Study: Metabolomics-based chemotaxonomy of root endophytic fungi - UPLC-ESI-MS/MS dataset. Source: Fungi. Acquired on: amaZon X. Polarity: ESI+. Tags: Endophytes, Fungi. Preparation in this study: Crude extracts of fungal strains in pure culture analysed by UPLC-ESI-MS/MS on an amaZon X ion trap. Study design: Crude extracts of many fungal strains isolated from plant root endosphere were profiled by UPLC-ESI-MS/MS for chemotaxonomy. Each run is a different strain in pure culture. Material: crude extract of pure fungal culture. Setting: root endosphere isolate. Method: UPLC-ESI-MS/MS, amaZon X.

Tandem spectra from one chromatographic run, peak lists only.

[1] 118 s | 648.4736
m/e	Int.
629.989	8
628.930	14
617.539	8
617.076	9
603.743	5
602.031	6
584.889	7
583.981	9
569.071	6
489.977	6
489.031	12
481.844	6
458.976	6
392.901	17
391.929	100
364.961	21
362.944	14
361.934	8
351.050	5
334.956	15
332.902	9
307.998	6

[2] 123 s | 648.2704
m/e	Int.
630.921	8
629.861	13
628.774	9
617.067	13
601.812	8
585.217	16
584.946	10
583.909	7
551.017	18
548.943	10
519.839	11
489.021	15
449.096	15
448.014	30
403.935	14
392.923	22
391.927	100
365.011	16
363.936	9
362.930	8
334.983	15
333.944	19

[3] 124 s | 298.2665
m/e	Int.
281.069	15
280.074	100
279.181	4
186.979	2
182.054	4
181.028	4
180.046	50
153.049	3

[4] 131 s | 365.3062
m/e	Int.
349.001	4
348.003	27
347.021	100
337.976	4
337.033	11
329.974	2
328.986	7
320.037	9
319.033	34
303.045	5
300.997	5
291.015	5

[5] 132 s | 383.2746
m/e	Int.
367.009	4
366.003	20
365.014	100
347.987	7
347.013	23

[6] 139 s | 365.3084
m/e	Int.
347.994	27
347.000	100
337.050	15
330.027	3
329.036	9
319.984	5
319.029	31
303.041	6
300.990	6
291.023	7
275.004	2
273.026	3

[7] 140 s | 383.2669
m/e	Int.
367.074	4
366.003	22
365.016	100
348.037	5
347.018	27

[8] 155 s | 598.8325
m/e	Int.
581.910	9
580.976	38
579.950	13
571.973	16
570.992	48
569.976	82
555.068	14
553.947	24
552.969	100
551.972	78
536.975	7
535.962	17
534.991	34
534.011	35
524.989	16
523.998	29
509.043	11
508.044	41
505.968	9
490.006	11
469.010	6
445.957	6

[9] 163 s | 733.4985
m/e	Int.
716.017	6
715.083	5
713.892	3
702.017	14
684.079	7
665.988	5
648.032	3
605.886	35
604.898	100
603.923	3
602.958	6
588.930	4
587.859	8
586.943	4
569.947	5
568.930	4
558.931	3
557.921	6
539.943	4
538.972	5
511.962	6
384.952	6

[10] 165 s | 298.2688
m/e	Int.
281.023	7
280.077	100
252.140	2
182.036	3
181.018	2
180.028	52
153.034	5

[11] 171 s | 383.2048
m/e	Int.
367.007	2
365.982	22
365.023	100
348.051	7
347.033	23

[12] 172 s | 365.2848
m/e	Int.
349.032	6
348.000	21
346.988	100
337.040	8
330.037	3
329.031	11
320.021	6
319.013	24
303.029	3
301.032	5
290.986	6
273.041	2
